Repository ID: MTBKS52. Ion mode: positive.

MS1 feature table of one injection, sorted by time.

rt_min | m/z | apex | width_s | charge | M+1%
6.41 | 760.234 | 4.8e1 | 3 | - | -
6.41 | 600.345 | 4.4e1 | 5 | - | -
6.41 | 879.180 | 4.3e1 | 3 | - | -
6.41 | 417.085 | 3.6e1 | 4 | - | -
6.41 | 1335.407 | 3.5e1 | 4 | - | -
6.41 | 858.292 | 3.5e1 | 3 | 1 | 50
6.41 | 1195.829 | 3.4e1 | 3 | - | -
6.41 | 656.107 | 1.9e1 | 4 | - | -
6.42 | 759.231 | 1.8e1 | 3 | - | -
6.43 | 555.157 | 1.6e1 | 4 | - | -
6.44 | 141.963 | 4.8e1 | 4 | - | -
6.44 | 114.972 | 1.6e1 | 13 | - | -
6.45 | 111.988 | 2.7e1 | 20 | - | -
6.47 | 159.973 | 1.5e1 | 6 | - | -
6.49 | 158.007 | 2.6e1 | 7 | - | -
6.49 | 169.984 | 2.2e1 | 9 | - | -
6.50 | 130.972 | 5.1e1 | 4 | - | -
6.52 | 761.248 | 2.2e1 | 5 | - | -
6.54 | 158.009 | 2.6e1 | 11 | - | -
6.57 | 115.967 | 1.6e1 | 5 | - | -
6.58 | 186.961 | 4.9e1 | 5 | - | -
6.58 | 112.018 | 3.5e1 | 52 | - | -
6.60 | 128.954 | 6.1e1 | 6 | - | -
6.61 | 141.962 | 3.4e1 | 7 | - | -
6.61 | 764.415 | 2.9e1 | 4 | - | -
6.61 | 154.993 | 2.4e1 | 3 | - | -
6.62 | 802.298 | 1.9e1 | 2 | - | -
6.62 | 169.983 | 1.7e1 | 4 | - | -
6.63 | 315.237 | 6.8e1 | 3 | - | -
6.63 | 567.324 | 5.1e1 | 3 | - | -
6.63 | 800.298 | 4.8e1 | 3 | - | -
6.63 | 301.259 | 3.7e1 | 2 | - | -
6.63 | 801.315 | 3.5e1 | 3 | - | -
6.63 | 513.312 | 3.1e1 | 3 | - | -
6.64 | 531.306 | 1.7e1 | 4 | - | -
6.65 | 128.957 | 4.8e1 | 6 | - | -
6.71 | 169.982 | 1.8e1 | 5 | - | -
6.73 | 317.252 | 2.0e1 | 5 | - | -
6.73 | 139.992 | 1.5e1 | 9 | - | -
6.75 | 130.970 | 6.9e1 | 120 | 1 | 12
6.75 | 557.178 | 3.2e1 | 4 | - | -
6.76 | 839.277 | 1.9e1 | 4 | - | -
6.76 | 154.993 | 1.6e1 | 7 | - | -
6.78 | 821.241 | 2.6e1 | 4 | - | -
6.80 | 158.009 | 2.6e1 | 7 | - | -
6.80 | 110.020 | 2.3e1 | 44 | - | -
6.82 | 790.254 | 1.9e1 | 2 | - | -
6.86 | 172.000 | 1.6e1 | 12 | - | -
6.88 | 100.510 | 1.7e1 | 4 | - | -
6.88 | 141.966 | 3.3e1 | 7 | - | -
6.88 | 158.006 | 2.6e1 | 4 | - | -
6.94 | 171.996 | 1.6e1 | 3 | - | -
6.97 | 169.982 | 1.9e1 | 6 | - | -
6.98 | 285.172 | 2.1e1 | 5 | - | -
7.00 | 557.173 | 4.8e1 | 4 | 1 | 34
7.00 | 112.956 | 1.7e1 | 3 | - | -
7.02 | 115.967 | 2.1e1 | 24 | - | -
7.03 | 186.963 | 5.8e1 | 49 | - | -
7.06 | 172.001 | 1.6e1 | 7 | - | -
7.08 | 330.076 | 3.2e1 | 5 | - | -
7.10 | 112.020 | 2.7e1 | 6 | - | -
7.10 | 169.979 | 2.0e1 | 7 | - | -
7.10 | 549.151 | 1.7e1 | 4 | - | -
7.14 | 301.078 | 4.8e1 | 4 | - | -
7.15 | 621.446 | 7.4e1 | 2 | 1 | 37
7.15 | 135.120 | 4.1e1 | 4 | - | -
7.15 | 695.404 | 3.4e1 | 2 | - | -
7.15 | 706.386 | 3.4e1 | 3 | - | -
7.15 | 707.376 | 2.0e1 | 2 | - | -
7.16 | 360.278 | 7.2e1 | 3 | - | -
7.16 | 708.378 | 6.9e1 | 3 | - | -
7.16 | 365.137 | 6.6e1 | 5 | - | -
7.16 | 709.385 | 6.1e1 | 4 | - | -
7.16 | 159.120 | 5.9e1 | 3 | - | -
7.16 | 133.104 | 4.0e1 | 4 | - | -
7.16 | 717.401 | 3.2e1 | 3 | - | -
7.16 | 167.147 | 3.0e1 | 4 | - | -
7.17 | 307.094 | 6.9e1 | 4 | - | -
7.17 | 387.156 | 4.6e1 | 4 | - | -
7.17 | 424.154 | 3.2e1 | 4 | - | -
7.17 | 506.353 | 2.8e1 | 3 | - | -
7.17 | 382.157 | 2.5e1 | 3 | - | -
7.18 | 557.175 | 5.3e1 | 4 | - | -
7.18 | 107.085 | 2.1e1 | 4 | - | -
7.18 | 325.104 | 1.7e1 | 2 | - | -
7.19 | 557.167 | 4.6e1 | 4 | - | -
7.20 | 297.229 | 3.8e1 | 4 | - | -
7.21 | 675.249 | 3.4e1 | 3 | - | -
7.21 | 171.999 | 1.9e1 | 5 | - | -
7.21 | 182.978 | 1.6e1 | 5 | - | -
7.26 | 112.018 | 4.3e1 | 24 | - | -
7.27 | 659.149 | 6.7e1 | 4 | 1 | 39
7.27 | 115.968 | 2.3e1 | 22 | - | -
7.31 | 113.967 | 6.8e1 | 136 | - | -
7.31 | 154.993 | 1.9e1 | 4 | - | -
7.35 | 141.963 | 4.3e1 | 20 | - | -
7.35 | 112.965 | 1.9e1 | 8 | - | -
7.36 | 111.987 | 2.9e1 | 13 | - | -
7.37 | 102.019 | 1.5e1 | 6 | - | -
7.38 | 158.008 | 1.9e1 | 3 | - | -
7.39 | 154.991 | 1.9e1 | 3 | - | -
7.41 | 473.137 | 2.2e1 | 5 | - | -
7.41 | 127.041 | 1.7e1 | 3 | - | -
7.42 | 396.228 | 3.9e1 | 3 | - | -
7.43 | 158.005 | 2.4e1 | 3 | - | -
7.46 | 130.013 | 1.9e1 | 8 | - | -
7.47 | 821.215 | 1.9e1 | 6 | - | -
7.48 | 186.961 | 5.2e1 | 8 | - | -
7.48 | 143.964 | 1.8e1 | 10 | - | -
7.49 | 111.989 | 2.1e1 | 6 | - | -
7.49 | 154.994 | 2.0e1 | 10 | - | -
7.52 | 285.072 | 2.8e1 | 4 | - | -
7.53 | 238.072 | 5.3e1 | 4 | - | -
7.53 | 186.965 | 4.7e1 | 2 | - | -
7.53 | 110.020 | 2.8e1 | 20 | - | -
7.53 | 123.122 | 1.5e1 | 3 | - | -
7.55 | 100.510 | 1.6e1 | 22 | - | -
7.56 | 141.963 | 3.8e1 | 3 | - | -
7.58 | 599.178 | 2.3e1 | 4 | - | -
7.59 | 1045.672 | 5.9e1 | 3 | - | -
7.59 | 426.181 | 5.7e1 | 3 | - | -
7.59 | 1100.575 | 4.8e1 | 2 | - | -
7.59 | 151.116 | 4.0e1 | 4 | - | -
7.59 | 696.397 | 3.6e1 | 3 | 1 | 50
7.59 | 376.310 | 3.6e1 | 5 | - | -
7.59 | 386.179 | 3.6e1 | 4 | - | -
7.59 | 179.148 | 3.0e1 | 3 | - | -
7.59 | 125.102 | 2.2e1 | 4 | - | -
7.59 | 253.078 | 2.1e1 | 3 | - | -
7.59 | 880.296 | 2.0e1 | 5 | - | -
7.59 | 133.106 | 5.9e1 | 4 | - | -
7.59 | 135.120 | 5.6e1 | 3 | - | -
7.59 | 267.071 | 5.1e1 | 5 | - | -
7.59 | 167.149 | 5.1e1 | 3 | - | -
7.59 | 596.306 | 4.4e1 | 4 | - | -
7.60 | 301.260 | 6.9e1 | 4 | - | -
7.60 | 257.230 | 5.6e1 | 3 | - | -
7.60 | 171.107 | 4.6e1 | 3 | - | -
7.60 | 710.409 | 4.4e1 | 4 | - | -
7.60 | 722.420 | 2.1e1 | 3 | - | -
7.60 | 161.134 | 2.0e1 | 3 | - | -
7.61 | 362.297 | 5.9e1 | 4 | 1 | 26
7.61 | 883.511 | 3.1e1 | 4 | - | -
7.61 | 612.304 | 3.1e1 | 3 | - | -
7.61 | 463.298 | 2.1e1 | 4 | - | -
7.61 | 479.303 | 1.5e1 | 3 | - | -
7.64 | 269.182 | 3.3e1 | 3 | - | -
7.64 | 165.134 | 3.0e1 | 5 | - | -
7.64 | 110.020 | 2.3e1 | 4 | - | -
7.64 | 110.022 | 2.0e1 | 6 | - | -
7.66 | 141.965 | 4.1e1 | 5 | - | -
7.66 | 169.983 | 1.5e1 | 5 | - | -
7.67 | 600.304 | 3.9e1 | 2 | - | -
7.69 | 105.072 | 4.9e1 | 3 | - | -
7.69 | 598.325 | 4.9e1 | 2 | - | -
7.69 | 268.085 | 4.3e1 | 4 | - | -
7.69 | 538.165 | 1.7e1 | 4 | - | -
7.69 | 109.103 | 1.6e1 | 5 | - | -
7.70 | 273.086 | 6.3e1 | 3 | - | -
7.70 | 237.153 | 5.6e1 | 4 | - | -
7.70 | 481.252 | 5.2e1 | 4 | - | -
7.70 | 310.095 | 4.8e1 | 3 | - | -
7.70 | 488.241 | 3.7e1 | 3 | - | -
7.70 | 1462.707 | 3.1e1 | 4 | - | -
7.70 | 123.084 | 3.1e1 | 3 | - | -
7.70 | 137.099 | 2.7e1 | 2 | - | -
7.70 | 115.077 | 2.6e1 | 3 | - | -
7.70 | 599.316 | 2.3e1 | 4 | - | -
7.70 | 270.087 | 3.5e1 | 5 | - | -
7.70 | 272.097 | 2.9e1 | 4 | - | -
7.70 | 536.152 | 2.6e1 | 4 | - | -
7.70 | 141.095 | 1.6e1 | 3 | - | -
7.75 | 141.965 | 4.2e1 | 8 | - | -
7.75 | 113.969 | 5.6e1 | 6 | - | -
7.77 | 171.996 | 1.8e1 | 17 | - | -
7.78 | 130.968 | 5.8e1 | 4 | - | -
7.79 | 145.934 | 1.7e1 | 6 | - | -
7.80 | 154.994 | 2.0e1 | 3 | - | -
7.81 | 115.967 | 2.1e1 | 17 | - | -
7.81 | 186.962 | 5.5e1 | 37 | - | -
7.81 | 100.511 | 1.6e1 | 4 | - | -
7.83 | 130.013 | 1.9e1 | 6 | - | -
7.85 | 158.008 | 2.4e1 | 10 | - | -
7.85 | 184.984 | 1.7e1 | 5 | - | -
7.86 | 113.967 | 6.6e1 | 49 | - | -
7.86 | 241.889 | 1.7e1 | 6 | - | -
7.88 | 139.991 | 2.5e1 | 9 | - | -
7.88 | 159.970 | 1.7e1 | 4 | - | -
7.88 | 115.971 | 1.6e1 | 5 | - | -
7.92 | 505.284 | 7.4e1 | 4 | 1 | 34
7.92 | 679.272 | 5.7e1 | 3 | - | -
7.92 | 682.283 | 5.1e1 | 4 | - | -
7.92 | 684.274 | 3.7e1 | 3 | - | -
7.92 | 172.000 | 1.6e1 | 7 | - | -
7.93 | 641.255 | 3.4e1 | 6 | 1 | 35
7.93 | 100.510 | 1.6e1 | 9 | - | -
7.94 | 130.972 | 5.7e1 | 4 | - | -
7.94 | 659.305 | 2.0e1 | 4 | - | -
7.95 | 513.290 | 6.7e1 | 3 | - | -
7.95 | 623.284 | 2.5e1 | 4 | - | -
7.96 | 487.293 | 4.2e1 | 3 | - | -
7.96 | 312.123 | 2.6e1 | 3 | 2 | 38
7.97 | 299.245 | 6.8e1 | 3 | 1 | 33
7.97 | 529.281 | 4.3e1 | 3 | - | -
7.97 | 273.227 | 2.4e1 | 4 | - | -
7.97 | 636.243 | 6.1e1 | 4 | 1 | 58
7.97 | 511.273 | 2.5e1 | 3 | - | -
7.97 | 486.301 | 2.4e1 | 3 | - | -
8.00 | 112.959 | 1.9e1 | 6 | - | -
8.02 | 130.014 | 1.5e1 | 5 | - | -
8.03 | 159.974 | 1.8e1 | 4 | - | -
8.07 | 154.995 | 2.2e1 | 7 | - | -
8.07 | 557.167 | 2.1e1 | 3 | - | -
8.08 | 301.258 | 6.6e1 | 4 | - | -
8.08 | 679.263 | 2.4e1 | 3 | - | -
8.08 | 299.239 | 2.1e1 | 4 | - | -
8.10 | 128.956 | 7.2e1 | 61 | - | -
8.12 | 158.008 | 2.9e1 | 48 | - | -
8.14 | 149.027 | 3.4e1 | 4 | - | -
8.15 | 100.510 | 2.1e1 | 34 | - | -
8.18 | 169.984 | 2.4e1 | 18 | - | -
8.21 | 241.898 | 1.9e1 | 6 | - | -
8.23 | 111.525 | 1.5e1 | 8 | - | -
8.24 | 141.964 | 3.9e1 | 11 | - | -
8.24 | 154.997 | 1.9e1 | 11 | - | -
8.26 | 241.888 | 1.8e1 | 5 | - | -
8.29 | 139.989 | 2.0e1 | 10 | - | -
8.30 | 143.963 | 1.6e1 | 12 | - | -
8.30 | 130.013 | 1.7e1 | 3 | - | -
8.35 | 171.999 | 1.6e1 | 16 | - | -
8.36 | 130.971 | 7.0e1 | 80 | - | -
8.36 | 154.989 | 2.6e1 | 6 | - | -
8.38 | 115.969 | 1.9e1 | 9 | - | -
8.39 | 181.128 | 1.7e1 | 4 | - | -
8.41 | 186.965 | 4.9e1 | 7 | - | -
8.41 | 139.994 | 1.8e1 | 3 | - | -
8.43 | 548.296 | 1.5e1 | 3 | - | -
8.44 | 636.233 | 2.6e1 | 2 | - | -
8.45 | 299.247 | 2.2e1 | 3 | - | -
8.45 | 637.244 | 1.9e1 | 2 | - | -
8.48 | 141.963 | 5.1e1 | 7 | - | -
8.49 | 324.227 | 1.7e1 | 3 | - | -
8.51 | 113.061 | 1.9e1 | 4 | - | -
8.52 | 115.966 | 2.3e1 | 6 | - | -
8.56 | 497.322 | 1.7e1 | 4 | - | -
8.57 | 112.018 | 5.2e1 | 63 | - | -
8.57 | 182.978 | 2.7e1 | 6 | - | -
8.58 | 143.962 | 2.0e1 | 5 | - | -
8.59 | 139.994 | 1.9e1 | 5 | - | -
8.60 | 111.987 | 3.9e1 | 4 | - | -
8.61 | 186.962 | 5.4e1 | 11 | - | -
8.62 | 387.188 | 4.9e1 | 3 | 1 | 23
8.66 | 265.109 | 3.4e1 | 4 | - | -
8.67 | 265.114 | 4.2e1 | 6 | - | -
8.67 | 113.063 | 2.0e1 | 4 | - | -
8.68 | 139.989 | 1.9e1 | 4 | - | -
8.70 | 112.966 | 2.1e1 | 5 | - | -
8.71 | 169.986 | 1.9e1 | 5 | - | -
8.72 | 115.971 | 1.9e1 | 9 | - | -
8.74 | 111.985 | 2.6e1 | 8 | - | -
8.75 | 100.509 | 2.3e1 | 6 | - | -
8.77 | 139.992 | 1.9e1 | 5 | - | -
8.79 | 128.955 | 6.0e1 | 18 | - | -
8.80 | 130.968 | 5.7e1 | 5 | - | -
8.81 | 230.253 | 2.1e1 | 4 | - | -
8.83 | 141.965 | 4.3e1 | 19 | - | -
8.86 | 258.894 | 1.6e1 | 16 | - | -
8.86 | 156.976 | 1.6e1 | 5 | - | -
8.87 | 113.968 | 6.3e1 | 36 | - | -
8.87 | 115.968 | 1.7e1 | 9 | - | -
8.91 | 111.521 | 2.1e1 | 8 | - | -
8.92 | 467.279 | 2.0e1 | 13 | - | -
8.95 | 111.988 | 2.7e1 | 23 | - | -
8.96 | 154.992 | 2.4e1 | 5 | - | -
8.97 | 115.970 | 2.2e1 | 7 | - | -
8.97 | 169.988 | 1.8e1 | 7 | - | -
9.01 | 154.998 | 1.8e1 | 3 | - | -
9.02 | 186.964 | 6.0e1 | 25 | - | -
9.10 | 488.269 | 4.2e1 | 4 | - | -
9.10 | 159.969 | 1.5e1 | 12 | - | -
9.11 | 425.141 | 7.1e1 | 5 | - | -
9.11 | 475.254 | 5.9e1 | 4 | - | -
9.12 | 487.108 | 5.4e1 | 4 | - | -
9.12 | 147.070 | 4.8e1 | 4 | - | -
9.12 | 471.255 | 2.4e1 | 4 | - | -
9.12 | 370.187 | 2.1e1 | 5 | - | -
9.12 | 487.116 | 4.5e1 | 3 | - | -
9.12 | 366.048 | 4.2e1 | 4 | - | -
9.12 | 440.100 | 3.5e1 | 4 | - | -
9.12 | 321.048 | 3.5e1 | 3 | - | -
9.12 | 489.111 | 3.4e1 | 4 | - | -
9.12 | 811.329 | 3.1e1 | 3 | - | -
9.12 | 247.014 | 2.5e1 | 4 | - | -
9.12 | 221.056 | 2.1e1 | 5 | - | -
9.13 | 154.992 | 2.0e1 | 3 | - | -
9.13 | 441.100 | 1.9e1 | 4 | - | -
9.16 | 128.955 | 5.2e1 | 6 | - | -
9.17 | 288.294 | 6.5e1 | 3 | - | -
9.18 | 113.967 | 6.1e1 | 91 | - | -
9.18 | 130.971 | 5.5e1 | 52 | - | -
9.21 | 112.966 | 1.9e1 | 7 | - | -
9.22 | 169.982 | 2.3e1 | 7 | - | -
9.25 | 388.186 | 2.3e1 | 5 | - | -
9.28 | 154.989 | 1.9e1 | 4 | - | -
9.30 | 184.990 | 2.1e1 | 9 | - | -
9.31 | 128.955 | 5.5e1 | 43 | - | -
9.31 | 143.967 | 1.6e1 | 10 | - | -
9.33 | 139.991 | 2.9e1 | 27 | - | -
9.33 | 387.183 | 1.6e1 | 4 | - | -
9.35 | 241.893 | 1.6e1 | 5 | - | -
9.36 | 141.965 | 5.2e1 | 23 | - | -
9.40 | 158.005 | 2.1e1 | 4 | - | -
9.40 | 171.999 | 1.5e1 | 5 | - | -
9.43 | 115.968 | 2.2e1 | 15 | - | -
9.45 | 186.964 | 5.0e1 | 10 | - | -
9.45 | 139.995 | 2.1e1 | 3 | - | -
9.45 | 158.008 | 2.3e1 | 7 | - | -
9.48 | 169.981 | 2.0e1 | 11 | - | -
9.49 | 186.960 | 4.2e1 | 3 | - | -
9.50 | 143.965 | 1.7e1 | 4 | - | -
9.50 | 130.015 | 1.6e1 | 6 | - | -
9.53 | 186.963 | 4.9e1 | 5 | - | -
9.57 | 158.009 | 3.0e1 | 3 | - | -
9.57 | 182.968 | 1.9e1 | 4 | - | -
9.61 | 139.994 | 2.5e1 | 5 | - | -
9.62 | 141.966 | 4.3e1 | 12 | - | -
9.62 | 154.994 | 2.5e1 | 9 | - | -
9.62 | 143.962 | 1.6e1 | 5 | - | -
9.67 | 184.995 | 2.3e1 | 5 | - | -
9.67 | 159.973 | 1.5e1 | 11 | - | -
9.70 | 186.965 | 4.5e1 | 7 | - | -
9.70 | 169.982 | 1.8e1 | 7 | - | -
9.70 | 417.253 | 1.6e1 | 7 | - | -
9.71 | 158.010 | 2.4e1 | 8 | - | -
9.73 | 139.990 | 2.5e1 | 9 | - | -
9.73 | 275.207 | 1.7e1 | 7 | - | -
9.75 | 186.963 | 5.0e1 | 9 | - | -
9.75 | 128.953 | 4.4e1 | 5 | - | -
9.75 | 139.994 | 2.8e1 | 4 | - | -
9.75 | 111.986 | 2.3e1 | 5 | - | -
9.75 | 241.891 | 2.0e1 | 17 | - | -
9.78 | 1179.903 | 3.0e1 | 3 | - | -
9.78 | 1180.159 | 2.1e1 | 8 | - | -
9.79 | 943.705 | 3.0e1 | 10 | - | -
9.79 | 953.315 | 2.9e1 | 8 | - | -
9.80 | 953.511 | 3.0e1 | 6 | - | -
9.80 | 953.298 | 3.0e1 | 6 | - | -
9.81 | 1179.885 | 3.5e1 | 5 | - | -
9.81 | 944.109 | 2.7e1 | 7 | - | -
9.81 | 947.509 | 1.5e1 | 7 | - | -
9.82 | 1179.395 | 5.1e1 | 7 | 1 | 32
9.82 | 1179.148 | 3.8e1 | 7 | 2 | 103
9.82 | 943.915 | 3.6e1 | 7 | - | -
9.82 | 944.303 | 3.1e1 | 7 | - | -
9.82 | 1191.905 | 2.9e1 | 4 | - | -
9.82 | 946.920 | 2.3e1 | 6 | - | -
9.82 | 1191.139 | 2.3e1 | 8 | 2 | 121
9.82 | 953.900 | 2.1e1 | 4 | 1 | 62
9.82 | 944.511 | 1.9e1 | 10 | - | -
9.83 | 1179.898 | 3.5e1 | 4 | 1 | 20
9.83 | 953.107 | 2.3e1 | 7 | - | -
9.83 | 169.980 | 1.9e1 | 3 | - | -
9.83 | 944.700 | 1.9e1 | 4 | - | -
9.83 | 946.903 | 1.6e1 | 4 | - | -
9.83 | 1180.392 | 1.5e1 | 7 | - | -
9.83 | 186.961 | 4.9e1 | 7 | - | -
9.83 | 1191.388 | 2.9e1 | 9 | - | -
9.83 | 953.703 | 2.8e1 | 5 | - | -
9.84 | 953.715 | 1.8e1 | 3 | - | -
9.88 | 139.994 | 2.8e1 | 4 | - | -
9.88 | 241.892 | 2.0e1 | 11 | - | -
9.89 | 141.967 | 4.4e1 | 6 | - | -
9.89 | 112.520 | 1.6e1 | 21 | - | -
9.90 | 143.964 | 1.6e1 | 6 | - | -
9.91 | 1179.378 | 1.9e1 | 5 | - | -
9.92 | 184.992 | 1.8e1 | 3 | - | -
9.93 | 139.992 | 2.9e1 | 24 | - | -
9.94 | 186.963 | 4.4e1 | 8 | - | -
9.94 | 154.993 | 2.2e1 | 6 | - | -
9.98 | 128.958 | 5.2e1 | 3 | - | -
9.98 | 158.011 | 1.9e1 | 4 | - | -
10.00 | 387.194 | 1.6e1 | 5 | - | -
10.00 | 169.982 | 2.3e1 | 4 | - | -
10.01 | 112.964 | 1.6e1 | 6 | - | -
10.05 | 111.986 | 3.1e1 | 11 | - | -
10.06 | 143.966 | 2.1e1 | 6 | - | -
10.07 | 460.279 | 6.8e1 | 4 | 1 | 33
10.08 | 446.265 | 6.6e1 | 5 | - | -
10.08 | 130.973 | 4.6e1 | 6 | - | -
10.08 | 417.241 | 2.0e1 | 4 | - | -
10.09 | 446.257 | 6.0e1 | 4 | - | -
10.11 | 158.010 | 2.2e1 | 8 | - | -
10.11 | 158.003 | 2.5e1 | 6 | - | -
10.11 | 111.989 | 2.4e1 | 16 | - | -
10.12 | 186.961 | 4.5e1 | 5 | - | -
10.13 | 141.964 | 4.4e1 | 9 | 1 | 15
10.16 | 169.987 | 1.7e1 | 9 | - | -
10.17 | 135.121 | 4.6e1 | 12 | - | -
10.18 | 143.967 | 1.9e1 | 12 | - | -
10.19 | 360.317 | 4.3e1 | 12 | - | -
